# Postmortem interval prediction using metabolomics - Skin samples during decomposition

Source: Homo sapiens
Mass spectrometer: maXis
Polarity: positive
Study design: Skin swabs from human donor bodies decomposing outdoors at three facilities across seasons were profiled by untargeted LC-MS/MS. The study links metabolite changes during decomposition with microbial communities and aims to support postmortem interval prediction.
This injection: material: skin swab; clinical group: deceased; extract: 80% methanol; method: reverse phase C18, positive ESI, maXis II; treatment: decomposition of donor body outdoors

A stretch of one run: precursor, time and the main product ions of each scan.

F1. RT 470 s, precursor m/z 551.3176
```text
(83.006 1)
(95.076 1)
(125.097 1)
(133.090 1)
(139.115 1)
(155.095 1)
(165.128 1)
(184.119 1)
(193.109 1)
(211.092 1)
(217.085 1)
(263.159 1)
(265.243 1)
(266.246 1)
(268.113 1)
(297.221 1)
(337.107 1)
(338.101 1)
(355.270 1)
(375.172 1)
(449.253 4)
(451.276 3)
(477.236 2)
(478.248 2)
(495.222 3)
(495.266 3)
(496.249 2)
(508.361 1)
(533.371 1)
(535.387 1)
(547.299 1)
(549.280 3)
(549.320 5)
(549.371 14)
(549.483 1)
(551.318 100)
```

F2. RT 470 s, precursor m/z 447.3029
```text
(95.049 6)
(113.106 4)
(137.133 6)
(149.012 4)
(167.046 4)
(177.012 4)
(225.147 5)
(235.143 6)
(235.200 4)
(259.158 4)
(274.178 7)
(301.228 4)
(301.290 5)
(303.154 4)
(303.229 100)
(303.302 6)
(304.169 6)
(304.238 33)
(305.222 5)
(306.331 4)
(309.263 5)
(315.064 4)
(333.105 12)
(342.246 6)
(343.144 4)
(343.321 7)
(389.158 10)
(399.341 5)
(427.360 5)
(428.335 5)
(432.340 5)
(444.322 6)
(444.359 4)
(445.228 49)
(445.321 5)
(445.370 9)
```

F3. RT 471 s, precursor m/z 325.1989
```text
(97.056 2)
(97.074 2)
(114.101 1)
(121.095 2)
(123.085 1)
(141.166 2)
(149.102 2)
(157.110 1)
(157.125 1)
(167.133 1)
(171.140 3)
(177.129 1)
(177.150 1)
(185.156 3)
(186.160 1)
(195.183 2)
(196.190 2)
(199.165 2)
(201.099 1)
(209.186 2)
(213.141 1)
(213.180 2)
(247.215 3)
(247.244 4)
(248.195 2)
(250.148 2)
(265.252 15)
(266.184 1)
(266.258 2)
(267.148 1)
(283.262 7)
(284.263 3)
(291.170 2)
(293.209 1)
(323.229 2)
(325.197 100)
```

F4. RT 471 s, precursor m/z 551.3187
```text
(93.072 2)
(108.094 2)
(119.088 3)
(185.066 2)
(191.110 3)
(195.114 3)
(199.149 2)
(207.093 2)
(217.129 3)
(217.149 3)
(227.165 3)
(229.142 3)
(253.151 2)
(255.082 3)
(259.196 2)
(265.258 2)
(269.193 2)
(277.200 2)
(281.202 3)
(293.129 3)
(321.277 2)
(335.260 3)
(351.249 3)
(365.181 3)
(379.232 2)
(397.213 2)
(449.227 2)
(451.241 3)
(451.345 2)
(466.342 2)
(477.254 4)
(495.250 4)
(496.246 4)
(548.472 3)
(549.373 32)
(551.318 100)
```

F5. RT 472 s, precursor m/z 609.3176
```text
(95.086 48)
(125.078 56)
(127.108 51)
(156.111 48)
(167.072 54)
(175.101 43)
(181.125 50)
(186.121 42)
(189.111 100)
(195.075 46)
(199.084 57)
(213.150 49)
(261.215 68)
(263.128 53)
(275.192 54)
(277.166 57)
(277.219 42)
(289.129 43)
(289.246 45)
(295.229 100)
(305.139 46)
(308.179 41)
(317.218 45)
(321.126 51)
(327.222 43)
(355.242 57)
(365.315 43)
(401.236 41)
(405.204 50)
(407.301 59)
(419.289 41)
(423.336 61)
(425.350 45)
(507.232 68)
(553.268 87)
(588.277 48)
```

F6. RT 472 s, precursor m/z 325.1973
```text
(95.088 6)
(97.070 3)
(111.120 2)
(121.103 1)
(123.074 1)
(142.874 2)
(143.102 2)
(151.129 2)
(156.136 2)
(157.993 2)
(159.121 1)
(161.123 2)
(167.140 1)
(170.129 2)
(172.141 2)
(179.192 2)
(185.218 1)
(208.060 2)
(221.181 1)
(227.212 2)
(228.204 1)
(230.063 1)
(235.169 2)
(247.245 3)
(262.261 2)
(263.178 2)
(265.253 7)
(266.254 4)
(283.248 3)
(283.271 4)
(284.298 1)
(301.274 2)
(307.246 1)
(309.270 1)
(323.193 2)
(325.199 100)
```

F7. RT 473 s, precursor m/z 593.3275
```text
(95.053 5)
(101.055 4)
(121.104 4)
(149.060 6)
(157.100 4)
(180.998 3)
(189.099 5)
(191.149 5)
(197.140 4)
(210.012 4)
(213.147 6)
(227.135 4)
(265.167 5)
(277.219 5)
(279.223 6)
(291.186 4)
(293.198 4)
(294.211 4)
(297.240 5)
(350.245 4)
(405.373 4)
(407.135 4)
(425.210 4)
(463.188 4)
(481.180 4)
(497.284 4)
(518.351 4)
(537.254 8)
(537.272 10)
(555.455 4)
(576.395 4)
(590.422 5)
(591.338 4)
(591.380 6)
(591.422 8)
(593.329 100)
```

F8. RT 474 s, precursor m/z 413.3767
```text
(89.066 12)
(97.102 11)
(105.069 17)
(109.106 12)
(123.115 9)
(133.098 11)
(134.097 11)
(148.061 11)
(159.061 10)
(159.122 15)
(160.109 9)
(161.131 10)
(173.132 9)
(179.152 10)
(187.152 13)
(188.150 9)
(189.134 9)
(205.200 10)
(213.163 14)
(215.177 14)
(231.173 9)
(233.173 10)
(241.199 19)
(255.214 9)
(260.213 9)
(267.257 9)
(287.263 18)
(295.268 9)
(297.261 12)
(322.286 10)
(350.340 11)
(395.364 100)
(396.368 31)
(398.360 14)
(411.311 53)
(411.356 18)
```

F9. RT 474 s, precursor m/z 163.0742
```text
(105.025 17)
(163.077 100)
```

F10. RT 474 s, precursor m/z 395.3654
```text
(95.089 9)
(105.062 10)
(107.088 11)
(109.029 15)
(116.065 12)
(133.084 10)
(133.102 15)
(155.086 14)
(159.116 12)
(160.125 16)
(163.140 14)
(164.167 11)
(165.071 11)
(173.098 10)
(175.091 9)
(181.094 9)
(185.119 16)
(201.099 10)
(201.166 13)
(213.170 10)
(215.140 9)
(227.152 9)
(245.226 10)
(253.182 10)
(263.233 16)
(285.238 12)
(297.255 12)
(301.280 10)
(323.257 10)
(338.079 10)
(367.348 14)
(375.282 14)
(375.378 13)
(376.307 10)
(377.308 15)
(395.361 100)
```

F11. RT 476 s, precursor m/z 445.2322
```text
(105.060 15)
(139.025 17)
(139.045 31)
(150.139 17)
(179.031 18)
(185.130 13)
(192.114 16)
(201.162 19)
(205.126 16)
(205.159 13)
(227.147 25)
(231.217 18)
(241.166 15)
(253.209 17)
(256.088 16)
(257.170 16)
(271.212 14)
(277.045 17)
(279.197 13)
(283.159 16)
(293.214 13)
(311.269 13)
(315.053 13)
(343.130 15)
(343.163 13)
(361.305 16)
(381.354 18)
(385.348 14)
(399.299 15)
(409.334 17)
(426.296 20)
(427.355 21)
(443.312 35)
(443.347 47)
(443.375 39)
(445.229 100)
```

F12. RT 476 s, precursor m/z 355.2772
```text
(109.101 8)
(161.065 8)
(222.047 6)
(222.069 12)
(253.195 6)
(317.283 5)
(317.314 5)
(331.298 5)
(332.306 15)
(338.361 12)
(339.659 3)
(353.196 8)
(353.340 8)
(355.281 100)
```

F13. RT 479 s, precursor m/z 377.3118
```text
(121.105 10)
(159.114 11)
(185.097 2)
(194.033 8)
(196.138 9)
(205.961 3)
(207.107 7)
(211.139 10)
(225.171 11)
(226.161 9)
(241.196 2)
(252.182 26)
(253.194 11)
(273.270 6)
(283.216 8)
(293.228 9)
(297.272 3)
(374.999 5)
(375.221 17)
(375.248 8)
(375.289 30)
(375.351 15)
(377.317 100)
```

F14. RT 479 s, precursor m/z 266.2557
```text
(95.040 82)
(95.083 76)
(113.092 67)
(121.097 100)
(135.119 50)
(137.131 47)
(150.037 18)
(177.127 45)
(185.103 55)
(219.143 77)
(223.210 49)
(247.206 76)
(247.245 65)
(248.221 47)
(249.204 70)
(249.770 17)
```

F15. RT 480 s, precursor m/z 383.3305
```text
(95.086 68)
(147.106 100)
(159.113 53)
(160.120 48)
(173.137 58)
(175.103 59)
(175.144 42)
(177.096 46)
(209.123 34)
(212.158 35)
(213.161 20)
(215.171 39)
(225.161 42)
(229.164 47)
(231.175 9)
(233.215 27)
(239.239 32)
(243.191 42)
(243.211 45)
(247.242 37)
(249.224 33)
(353.293 29)
(357.188 36)
(362.161 32)
(365.281 32)
(367.254 65)
(367.328 62)
(381.260 32)
(381.407 28)
```

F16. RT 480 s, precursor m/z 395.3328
```text
(90.062 17)
(111.117 17)
(125.096 18)
(125.120 12)
(143.097 12)
(145.016 14)
(155.074 16)
(169.105 15)
(184.106 12)
(185.124 13)
(201.146 15)
(209.130 14)
(211.152 23)
(221.127 12)
(231.154 21)
(250.175 15)
(251.188 29)
(252.139 19)
(253.198 13)
(254.205 15)
(257.139 14)
(270.183 13)
(271.187 16)
(271.221 14)
(289.156 17)
(293.227 13)
(295.238 13)
(296.220 13)
(307.247 21)
(375.244 14)
(375.304 75)
(376.310 17)
(378.324 24)
(379.318 21)
(393.347 32)
(395.331 100)
```

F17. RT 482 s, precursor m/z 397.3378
```text
(76.958 16)
(98.104 24)
(123.105 22)
(125.092 34)
(143.112 17)
(157.104 25)
(159.116 15)
(199.151 46)
(205.193 35)
(207.140 37)
(227.130 26)
(227.164 27)
(230.164 28)
(232.019 24)
(237.212 24)
(243.182 36)
(247.192 16)
(253.197 29)
(275.270 22)
(281.233 38)
(311.213 22)
(313.273 29)
(325.237 50)
(338.340 32)
(363.297 24)
(377.306 42)
(379.315 42)
(379.344 29)
(380.327 55)
(381.249 24)
(381.341 41)
(382.281 30)
(383.313 26)
(395.280 50)
(395.328 89)
(395.364 100)
```

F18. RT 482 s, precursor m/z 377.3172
```text
(84.092 47)
(121.100 29)
(125.136 27)
(165.113 41)
(195.122 48)
(199.146 36)
(239.170 41)
(279.215 33)
(283.162 18)
(283.774 16)
(293.235 60)
(337.161 43)
(359.299 30)
(361.297 40)
(362.307 23)
(375.118 49)
(375.246 31)
(375.278 100)
(375.305 67)
(375.364 35)
```

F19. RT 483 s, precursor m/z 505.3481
```text
(95.087 12)
(109.100 7)
(155.144 10)
(164.068 8)
(181.041 10)
(189.111 8)
(197.140 12)
(205.091 4)
(211.162 5)
(213.146 10)
(233.135 9)
(239.107 10)
(242.184 9)
(243.221 9)
(261.119 6)
(266.184 10)
(289.244 8)
(295.038 9)
(319.256 5)
(321.237 14)
(331.272 9)
(335.270 9)
(337.246 6)
(351.233 8)
(361.268 9)
(362.248 5)
(391.317 4)
(419.485 4)
(453.285 4)
(457.317 5)
(461.291 5)
(484.365 7)
(498.564 7)
(503.314 26)
(503.387 7)
(505.353 100)
```

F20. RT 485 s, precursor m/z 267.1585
```text
(97.068 15)
(109.068 12)
(185.117 12)
(237.210 5)
(249.142 11)
(250.133 3)
(251.136 17)
(265.253 6)
(267.155 100)
```

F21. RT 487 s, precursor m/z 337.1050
```text
(113.094 2)
(209.152 3)
(211.105 2)
(219.175 2)
(225.162 2)
(268.267 2)
(282.285 3)
(303.304 2)
(321.172 2)
(335.143 2)
(335.201 2)
(335.257 2)
(337.103 100)
```

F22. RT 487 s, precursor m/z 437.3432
```text
(121.093 9)
(141.134 13)
(145.083 8)
(156.132 9)
(165.076 8)
(173.112 6)
(173.137 9)
(187.115 6)
(189.057 15)
(197.133 10)
(198.116 11)
(205.193 9)
(209.081 9)
(211.146 7)
(217.118 9)
(249.143 7)
(251.130 7)
(257.122 14)
(259.209 11)
(279.182 9)
(293.195 11)
(295.218 11)
(296.184 14)
(296.241 8)
(357.348 8)
(381.274 10)
(386.350 8)
(397.295 8)
(400.374 10)
(419.391 9)
(421.341 18)
(421.407 11)
(422.374 7)
(435.259 11)
(435.340 11)
(437.340 100)
```

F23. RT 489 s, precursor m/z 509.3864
```text
(95.049 17)
(96.089 19)
(97.105 19)
(133.056 18)
(135.115 11)
(163.115 19)
(175.142 17)
(183.128 21)
(213.106 17)
(213.153 19)
(218.191 17)
(229.138 100)
(251.226 16)
(279.170 12)
(279.200 16)
(293.219 20)
(294.036 13)
(299.264 12)
(319.193 13)
(321.176 19)
(321.277 19)
(327.217 12)
(335.264 17)
(367.193 13)
(403.338 13)
(431.279 14)
(451.320 16)
(473.164 12)
(473.304 16)
(474.391 12)
(491.279 13)
(492.355 26)
(493.363 12)
(493.398 26)
(507.249 12)
(507.332 15)
```

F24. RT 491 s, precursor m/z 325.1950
```text
(95.091 6)
(149.111 6)
(151.155 8)
(158.152 6)
(163.148 4)
(167.118 5)
(179.127 2)
(195.171 6)
(214.210 5)
(223.168 7)
(229.207 6)
(256.209 5)
(256.250 4)
(257.244 5)
(257.782 3)
(267.240 5)
(267.272 8)
(278.859 4)
(284.293 6)
(285.243 9)
(285.279 12)
(285.965 2)
(289.133 6)
(293.288 12)
(303.292 4)
(307.188 8)
(323.301 5)
(325.198 100)
```

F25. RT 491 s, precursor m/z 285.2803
```text
(101.054 87)
(103.074 100)
(113.097 73)
(121.071 62)
(125.100 77)
(163.122 45)
(173.030 24)
(229.222 36)
(230.164 89)
(243.231 76)
(265.263 58)
```

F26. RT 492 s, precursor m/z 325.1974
```text
(101.060 10)
(165.163 5)
(191.158 7)
(191.178 6)
(193.194 5)
(199.164 9)
(227.077 5)
(256.230 6)
(256.265 18)
(257.193 7)
(257.252 7)
(265.247 4)
(267.270 5)
(275.271 7)
(285.282 18)
(286.271 3)
(293.273 7)
(303.288 3)
(323.277 4)
(325.194 100)
```

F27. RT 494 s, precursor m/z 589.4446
```text
(93.070 9)
(97.105 8)
(109.089 8)
(110.115 7)
(142.083 7)
(175.115 9)
(179.124 8)
(189.030 8)
(209.129 12)
(227.106 7)
(231.104 8)
(243.138 8)
(251.187 9)
(277.166 9)
(277.215 100)
(278.196 21)
(278.219 20)
(279.199 9)
(279.221 7)
(279.242 8)
(289.185 8)
(291.170 7)
(295.185 13)
(295.233 33)
(296.227 23)
(306.205 7)
(322.198 9)
(336.143 7)
(426.215 11)
(489.348 7)
(533.333 7)
(535.448 7)
(570.489 10)
(586.445 10)
(587.399 23)
(589.446 26)
```

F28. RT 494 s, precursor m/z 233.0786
```text
(109.100 7)
(233.079 100)
```

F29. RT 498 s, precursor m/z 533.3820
```text
(139.111 4)
(165.129 5)
(175.143 4)
(195.097 3)
(199.131 6)
(207.169 4)
(211.096 3)
(213.146 9)
(234.219 2)
(241.169 4)
(243.208 6)
(251.116 4)
(253.173 4)
(259.188 6)
(260.149 6)
(270.247 5)
(277.150 7)
(277.209 6)
(278.196 5)
(282.273 4)
(293.253 4)
(322.342 4)
(323.312 4)
(377.288 3)
(403.335 5)
(411.283 2)
(455.342 2)
(494.333 4)
(495.401 4)
(502.375 5)
(528.247 2)
(531.356 6)
(531.386 8)
(533.380 100)
```

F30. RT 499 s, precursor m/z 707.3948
```text
(99.080 5)
(101.091 3)
(115.079 3)
(117.090 10)
(118.094 4)
(137.112 6)
(157.129 4)
(173.107 3)
(175.136 16)
(204.147 3)
(206.203 3)
(209.082 3)
(233.145 4)
(233.173 9)
(237.149 3)
(251.187 4)
(291.226 5)
(292.225 4)
(293.193 3)
(295.262 7)
(349.236 4)
(365.134 3)
(365.215 5)
(367.280 4)
(407.305 3)
(521.188 4)
(541.391 5)
(577.277 4)
(595.272 4)
(596.275 3)
(651.324 8)
(705.340 4)
(705.381 8)
(705.455 8)
(705.492 6)
(707.397 100)
```

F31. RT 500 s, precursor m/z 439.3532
```text
(95.051 17)
(121.096 12)
(123.121 12)
(131.084 10)
(135.073 9)
(135.121 12)
(149.141 12)
(163.109 15)
(166.130 15)
(177.126 11)
(183.109 11)
(193.118 9)
(205.156 17)
(212.196 9)
(215.150 10)
(219.129 9)
(223.143 14)
(225.046 13)
(230.041 13)
(233.154 14)
(255.129 11)
(261.218 11)
(271.245 11)
(272.207 14)
(275.218 10)
(277.217 12)
(325.248 11)
(391.333 11)
(405.346 10)
(419.333 12)
(421.344 14)
(422.379 16)
(423.304 14)
(437.348 23)
(437.397 11)
(439.348 100)
```

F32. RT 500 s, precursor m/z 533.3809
```text
(111.085 46)
(111.108 43)
(139.110 41)
(171.114 44)
(172.124 38)
(189.107 38)
(195.107 37)
(209.138 39)
(215.119 47)
(218.209 62)
(219.180 25)
(239.157 32)
(242.227 37)
(244.158 39)
(253.187 54)
(256.167 66)
(258.187 30)
(265.220 32)
(269.188 77)
(277.227 68)
(282.253 33)
(284.269 47)
(297.229 35)
(321.225 27)
(321.264 28)
(339.272 37)
(349.197 39)
(363.297 33)
(411.271 35)
(415.226 24)
(454.373 57)
(476.333 34)
(513.402 40)
(514.434 29)
(517.357 36)
(531.373 100)
```

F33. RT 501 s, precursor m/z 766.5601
```text
(147.113 12)
(157.107 12)
(162.115 11)
(218.139 11)
(236.148 100)
(237.145 25)
(259.019 11)
(313.265 19)
(387.114 11)
(390.233 10)
(442.278 11)
(442.289 15)
(454.326 23)
(454.365 18)
(455.333 16)
(455.362 18)
(472.360 99)
(473.360 17)
(512.265 20)
(512.352 22)
(628.478 13)
(678.486 16)
(679.489 13)
(732.588 36)
(733.528 14)
(733.587 20)
(734.550 19)
(748.508 33)
(748.574 84)
(749.505 22)
(749.585 31)
(750.560 44)
(763.564 15)
(764.494 20)
(764.606 11)
(766.570 68)
```

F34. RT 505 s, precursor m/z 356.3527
```text
(109.097 6)
(121.109 7)
(137.129 5)
(143.106 7)
(221.223 4)
(278.187 6)
(297.340 4)
(303.276 7)
(313.278 2)
(322.313 2)
(325.301 4)
(338.331 16)
(339.342 4)
(354.264 4)
(354.329 5)
(354.367 8)
(356.347 100)
```

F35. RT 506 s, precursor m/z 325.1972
```text
(165.982 15)
(232.287 15)
(239.122 10)
(248.238 13)
(269.111 9)
(273.173 13)
(307.164 9)
(307.271 8)
(325.197 100)
```

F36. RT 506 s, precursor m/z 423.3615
```text
(106.893 16)
(109.097 22)
(121.100 19)
(142.121 21)
(157.101 19)
(159.104 18)
(177.172 21)
(180.994 23)
(187.148 23)
(189.167 27)
(191.179 35)
(198.987 31)
(203.178 26)
(207.147 18)
(219.173 33)
(221.127 18)
(229.192 17)
(231.207 17)
(232.164 17)
(238.053 17)
(241.082 21)
(241.162 17)
(245.197 16)
(269.225 22)
(305.239 19)
(311.116 21)
(327.266 64)
(328.274 19)
(339.256 23)
(349.161 17)
(367.187 21)
(405.343 22)
(407.296 19)
(421.336 36)
(421.351 38)
(423.355 100)
```

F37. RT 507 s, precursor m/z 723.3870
```text
(179.138 2)
(226.034 2)
(237.010 3)
(241.178 3)
(327.033 2)
(365.163 2)
(419.326 3)
(444.324 4)
(465.185 4)
(499.078 3)
(499.118 4)
(499.148 6)
(521.249 3)
(521.281 5)
(537.177 2)
(555.176 5)
(555.210 10)
(556.217 4)
(566.242 3)
(593.254 4)
(593.324 3)
(611.246 8)
(612.258 3)
(612.300 3)
(667.317 10)
(668.311 5)
(668.357 5)
(686.535 2)
(706.522 5)
(706.556 5)
(708.467 2)
(721.363 5)
(721.404 6)
(721.469 3)
(721.509 4)
(723.393 100)
```

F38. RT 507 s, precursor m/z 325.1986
```text
(85.064 3)
(98.101 5)
(117.071 5)
(123.080 5)
(137.134 6)
(197.127 3)
(200.180 6)
(229.094 3)
(247.266 4)
(269.101 5)
(269.180 5)
(323.191 3)
(323.231 4)
(323.271 6)
(323.298 7)
(325.196 100)
```

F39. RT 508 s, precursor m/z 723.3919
```text
(125.102 2)
(163.077 2)
(214.004 2)
(227.124 3)
(236.145 2)
(248.052 2)
(255.138 3)
(355.287 3)
(363.137 2)
(409.140 4)
(410.147 2)
(413.202 2)
(421.226 3)
(447.237 2)
(465.210 5)
(466.212 4)
(474.384 2)
(499.150 4)
(521.211 3)
(521.282 4)
(522.281 3)
(527.287 2)
(537.187 4)
(555.218 3)
(611.259 5)
(612.265 3)
(622.313 2)
(667.299 5)
(668.324 5)
(669.352 2)
(675.411 2)
(706.549 3)
(721.400 4)
(721.524 3)
(721.599 2)
(723.389 100)
```

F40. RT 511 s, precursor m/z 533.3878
```text
(135.039 46)
(141.126 66)
(147.030 63)
(177.159 53)
(179.147 46)
(184.144 53)
(190.110 40)
(195.143 38)
(228.045 57)
(233.080 56)
(233.193 44)
(248.168 38)
(251.144 36)
(251.175 39)
(253.170 48)
(261.121 67)
(279.225 50)
(280.213 55)
(281.153 37)
(306.219 42)
(323.276 66)
(329.303 68)
(337.250 33)
(359.249 43)
(391.264 32)
(411.352 100)
(424.165 48)
(432.314 65)
(459.385 37)
(497.434 40)
(513.278 39)
(513.399 41)
(530.384 47)
(531.320 68)
(531.383 96)
(531.450 37)
```
